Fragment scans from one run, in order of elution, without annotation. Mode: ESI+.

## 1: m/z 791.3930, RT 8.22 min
# M, 10–30 %
123.044; 213.044; 231.056; 267.275; 342.316; 384.330; 409.305; 438.306; 469.327
# S, 30–70 %
383.324; 515.337; 557.346
# VS, > 70 %
341.314; 437.302

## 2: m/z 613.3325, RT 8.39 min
# M, 10–30 %
253.109
# S, 30–70 %
137.059; 181.087; 195.104; 197.083; 209.083; 223.098; 237.116; 251.129; 295.158; 309.136; 311.153; 329.165
# VS, > 70 %
123.043

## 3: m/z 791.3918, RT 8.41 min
# M, 10–30 %
171.033; 197.084; 255.127; 285.031; 438.303
# S, 30–70 %
213.044; 267.019; 383.325; 427.317; 469.328; 557.345
# VS, > 70 %
341.312; 437.299; 515.335

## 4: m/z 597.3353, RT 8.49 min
# M, 10–30 %
139.077; 329.163; 351.187; 595.317
# S, 30–70 %
123.083; 181.087; 195.104; 209.083; 237.115; 295.160; 341.166; 341.310
# VS, > 70 %
123.044; 597.339

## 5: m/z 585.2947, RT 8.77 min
# W, ≤ 10 %
123.044; 137.060; 181.088; 197.083; 209.083; 237.116; 267.127; 295.157; 311.153; 323.156; 329.164
# M, 10–30 %
300.150; 301.160
# VS, > 70 %
299.146

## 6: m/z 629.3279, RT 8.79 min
# S, 30–70 %
123.044; 137.059; 181.087; 195.103; 209.082; 223.097; 237.115; 255.125; 295.156; 323.156; 325.171; 341.166
# VS, > 70 %
197.083; 329.163

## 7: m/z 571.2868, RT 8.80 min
# S, 30–70 %
123.084; 137.060; 193.087; 195.105; 197.083; 209.083; 223.100; 237.115; 295.159; 323.152; 325.170; 329.162
# VS, > 70 %
123.044; 181.087

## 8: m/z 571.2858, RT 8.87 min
# S, 30–70 %
123.084; 137.060; 181.087; 195.104; 197.082; 209.083; 237.115; 255.126; 267.127; 311.151; 323.153; 329.166; 569.308
# VS, > 70 %
123.044

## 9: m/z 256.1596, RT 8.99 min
# W, ≤ 10 %
99.045; 121.068; 135.122; 151.116; 151.151
# M, 10–30 %
95.087; 111.046; 111.085; 119.090; 123.083; 139.078
# S, 30–70 %
109.103; 179.110
# VS, > 70 %
137.099

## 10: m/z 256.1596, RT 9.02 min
# W, ≤ 10 %
93.071; 105.071; 119.086; 121.106
# M, 10–30 %
97.067; 107.088; 109.103; 123.083; 139.078; 177.094; 179.110; 180.110
# S, 30–70 %
95.087
# VS, > 70 %
137.099

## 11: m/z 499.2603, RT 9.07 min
# S, 30–70 %
123.084; 137.059; 179.072; 193.087; 195.104; 197.082; 223.099; 235.136; 237.114; 295.159; 497.285; 499.263
# VS, > 70 %
123.044; 181.088

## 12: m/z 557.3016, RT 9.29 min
# M, 10–30 %
223.099; 255.125
# S, 30–70 %
123.083; 137.060; 181.088; 195.103; 197.082; 209.084; 237.114; 267.124; 295.122; 295.155; 313.169
# VS, > 70 %
123.044

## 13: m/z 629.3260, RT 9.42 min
# S, 30–70 %
123.043; 123.083; 137.059; 195.104; 197.081; 209.083; 223.098; 237.114; 255.124; 295.157; 311.152; 323.154
# VS, > 70 %
181.087; 329.164

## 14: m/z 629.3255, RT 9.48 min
# S, 30–70 %
123.044; 137.059; 181.086; 195.103; 209.083; 237.114; 255.126; 295.157; 311.151; 323.153; 325.169; 341.164
# VS, > 70 %
197.082; 329.164

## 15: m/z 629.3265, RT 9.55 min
# S, 30–70 %
123.082; 137.060; 181.087; 195.103; 197.083; 209.083; 255.125; 311.152; 323.151; 325.168; 327.147; 341.165
# VS, > 70 %
123.043; 329.164

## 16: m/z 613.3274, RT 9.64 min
# S, 30–70 %
123.081; 137.059; 181.086; 195.102; 197.081; 209.082; 237.112; 255.124; 295.158; 311.150; 323.150; 611.348
# VS, > 70 %
123.043; 329.162

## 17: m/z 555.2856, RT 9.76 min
# S, 30–70 %
123.082; 137.060; 193.087; 195.102; 197.081; 209.081; 223.097; 235.134; 255.123; 295.155; 311.152
# VS, > 70 %
123.043; 181.086; 237.114

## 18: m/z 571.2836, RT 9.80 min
# S, 30–70 %
97.066; 123.081; 181.086; 193.086; 195.102; 209.083; 223.098; 237.113; 255.124; 267.123; 295.156; 329.162
# VS, > 70 %
123.043; 137.059

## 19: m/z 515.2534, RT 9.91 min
# S, 30–70 %
123.082; 137.060; 139.076; 181.087; 195.102; 197.082; 209.081; 223.098; 237.114; 251.128; 255.125; 256.269; 513.272
# VS, > 70 %
123.043

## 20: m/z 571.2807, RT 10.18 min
# S, 30–70 %
97.066; 123.081; 137.059; 181.087; 195.102; 197.081; 209.081; 237.113; 253.144; 255.126; 295.157; 311.151; 329.164
# VS, > 70 %
123.043

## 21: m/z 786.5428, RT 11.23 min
# W, ≤ 10 %
122.098; 123.082; 125.092; 369.194; 439.210; 496.273
# M, 10–30 %
495.271; 552.340; 608.399; 664.466
# S, 30–70 %
551.335; 607.397; 663.460
# VS, > 70 %
124.088

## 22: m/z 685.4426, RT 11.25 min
# W, ≤ 10 %
97.066; 123.079; 124.087; 137.059; 195.099; 197.082; 223.098; 255.123; 311.149; 329.160; 369.189; 381.193
# M, 10–30 %
123.042
# VS, > 70 %
685.445

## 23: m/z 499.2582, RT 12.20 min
# S, 30–70 %
179.072; 181.087; 183.064; 195.102; 197.081; 209.080; 223.098; 235.130; 237.113; 251.129; 255.124; 267.123; 295.156
# VS, > 70 %
123.043

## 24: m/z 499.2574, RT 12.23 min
# M, 10–30 %
179.069; 197.080; 235.136; 497.274
# S, 30–70 %
137.059; 181.085; 193.085; 195.100; 209.080; 223.096; 237.113; 283.118; 295.154
# VS, > 70 %
123.042

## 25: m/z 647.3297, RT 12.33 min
# M, 10–30 %
183.065; 385.189; 645.311
# S, 30–70 %
123.042; 137.058; 181.086; 197.080; 209.081; 223.095; 237.110; 255.124; 341.161; 343.178
# VS, > 70 %
329.161

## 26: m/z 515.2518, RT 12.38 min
# M, 10–30 %
183.064; 211.094; 251.128; 295.155
# S, 30–70 %
137.058; 181.085; 195.102; 197.079; 209.081; 237.111; 255.127; 267.125; 513.271
# VS, > 70 %
123.042

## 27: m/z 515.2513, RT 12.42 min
# M, 10–30 %
195.101; 269.137; 325.165
# S, 30–70 %
179.068; 181.085; 183.065; 197.081; 209.081; 235.132; 237.113; 255.123; 267.123; 513.269
# VS, > 70 %
123.043

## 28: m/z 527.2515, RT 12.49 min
# M, 10–30 %
197.081; 265.108; 283.120; 295.156
# S, 30–70 %
137.058; 181.087; 193.084; 195.101; 209.080; 223.095; 237.115; 267.122; 525.301
# VS, > 70 %
123.043

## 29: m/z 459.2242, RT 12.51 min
# M, 10–30 %
138.065; 179.069; 183.066; 193.085; 211.097; 237.115; 253.106; 269.138; 459.221
# S, 30–70 %
137.058; 181.085; 197.080; 255.122
# VS, > 70 %
123.043

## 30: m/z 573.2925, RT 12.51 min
# S, 30–70 %
181.084; 195.101; 197.080; 209.082; 211.095; 237.113; 255.124; 267.124; 295.155; 329.162; 571.303; 573.296
# VS, > 70 %
123.042; 137.059

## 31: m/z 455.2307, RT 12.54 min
# M, 10–30 %
181.082; 193.086; 195.101; 253.109; 295.155; 453.214
# S, 30–70 %
137.059; 197.081; 223.098; 237.113; 255.122; 267.123
# VS, > 70 %
123.042; 209.080

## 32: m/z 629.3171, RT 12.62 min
# S, 30–70 %
123.042; 137.059; 195.101; 197.080; 209.081; 237.111; 267.122; 295.154; 311.154; 323.151; 325.165; 341.160
# VS, > 70 %
255.122; 329.161

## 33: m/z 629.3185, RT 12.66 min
# M, 10–30 %
183.064; 253.145
# S, 30–70 %
123.042; 137.059; 181.085; 195.100; 197.080; 209.081; 237.112; 255.122; 295.153; 311.150; 325.164
# VS, > 70 %
329.160

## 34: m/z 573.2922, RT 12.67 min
# S, 30–70 %
137.059; 181.085; 195.101; 197.080; 223.094; 237.112; 255.123; 267.122; 295.154; 311.147; 571.311; 573.294
# VS, > 70 %
123.042; 329.162

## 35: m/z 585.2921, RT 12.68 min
# S, 30–70 %
137.056; 183.064; 197.082; 237.112; 255.120; 267.122; 295.153; 311.150; 313.162; 341.157
# VS, > 70 %
123.043; 181.085; 209.080; 329.158

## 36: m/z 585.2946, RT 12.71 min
# S, 30–70 %
137.059; 181.085; 193.084; 195.101; 197.080; 237.110; 255.123; 267.119; 311.147; 323.149; 341.161
# VS, > 70 %
123.042; 209.081; 329.161

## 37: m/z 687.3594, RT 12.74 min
# S, 30–70 %
181.084; 195.101; 197.080; 209.081; 237.110; 255.123; 311.151; 369.190; 381.193; 385.184; 685.441
# VS, > 70 %
123.043; 137.058; 329.160

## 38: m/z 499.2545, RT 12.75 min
# M, 10–30 %
179.070; 193.085; 209.080; 223.095; 251.127; 295.152
# S, 30–70 %
137.057; 181.085; 195.100; 197.080; 235.133; 237.112; 255.122
# VS, > 70 %
123.042

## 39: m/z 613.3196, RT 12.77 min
# S, 30–70 %
123.042; 137.057; 195.100; 197.079; 209.079; 237.111; 255.122; 295.153; 311.149; 323.149; 329.162; 341.161; 610.351
# VS, > 70 %
181.084

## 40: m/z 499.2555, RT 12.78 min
# S, 30–70 %
121.063; 137.057; 181.083; 193.084; 195.101; 209.080; 223.096; 235.132; 255.124; 267.122; 295.152; 499.257
# VS, > 70 %
123.042; 237.113

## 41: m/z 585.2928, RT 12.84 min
# S, 30–70 %
137.057; 193.086; 195.099; 209.080; 237.112; 251.128; 255.121; 267.122; 295.155; 341.158; 585.298
# VS, > 70 %
123.042; 181.083; 329.160

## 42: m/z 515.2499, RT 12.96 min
# S, 30–70 %
137.057; 181.084; 195.099; 209.078; 211.093; 223.096; 251.126; 255.121; 267.124; 283.114; 513.268
# VS, > 70 %
123.042; 197.079; 237.111

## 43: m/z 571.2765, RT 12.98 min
# S, 30–70 %
137.057; 181.085; 183.062; 195.101; 197.078; 223.095; 235.132; 237.110; 253.105; 255.123; 267.124; 329.158
# VS, > 70 %
123.043; 209.080

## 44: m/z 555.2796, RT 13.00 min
# M, 10–30 %
137.058; 197.080; 209.079; 223.094; 235.130; 251.129; 295.155
# S, 30–70 %
181.085; 193.084; 195.100; 237.112; 311.147; 553.293
# VS, > 70 %
123.042

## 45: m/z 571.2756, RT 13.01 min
# S, 30–70 %
137.058; 181.085; 193.084; 195.101; 197.080; 209.081; 223.097; 251.128; 255.121; 295.154; 329.157; 569.300
# VS, > 70 %
123.043; 237.112

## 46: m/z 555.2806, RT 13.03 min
# M, 10–30 %
179.069
# S, 30–70 %
137.058; 193.085; 195.100; 197.079; 209.079; 237.112; 255.122; 267.123; 295.153; 311.148; 553.304
# VS, > 70 %
123.042; 181.084

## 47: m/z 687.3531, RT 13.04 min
# S, 30–70 %
123.042; 137.057; 181.085; 195.101; 209.080; 255.122; 341.160; 369.188; 381.193; 385.185; 685.362; 685.441
# VS, > 70 %
197.079; 329.161

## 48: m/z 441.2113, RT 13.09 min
# S, 30–70 %
137.059; 179.069; 181.084; 193.085; 195.099; 197.078; 223.093; 255.123; 295.152; 439.228; 441.214
# VS, > 70 %
123.042; 209.080; 237.110

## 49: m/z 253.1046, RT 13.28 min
# W, ≤ 10 %
116.972; 142.981; 186.968; 190.873; 213.241
# M, 10–30 %
113.963; 123.079; 133.972; 172.989; 174.987; 191.000; 212.237
# S, 30–70 %
117.959
# VS, > 70 %
115.962

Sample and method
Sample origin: Homo sapiens
Mass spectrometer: maXis
Study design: Untargeted LC-MS/MS of human fecal swab extracts to test swab collection and wash extraction for a feeding study. Samples are fecal swabs, run with extraction blanks and standard mixes.
Preparation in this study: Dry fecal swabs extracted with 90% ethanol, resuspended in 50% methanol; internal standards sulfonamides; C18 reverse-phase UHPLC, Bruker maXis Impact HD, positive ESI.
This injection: method: C18 RP-UHPLC, positive ESI, Bruker maXis Impact HD; material: feces (swab extract); extract: 90% ethanol, resuspended in 50% methanol
Data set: feeding study
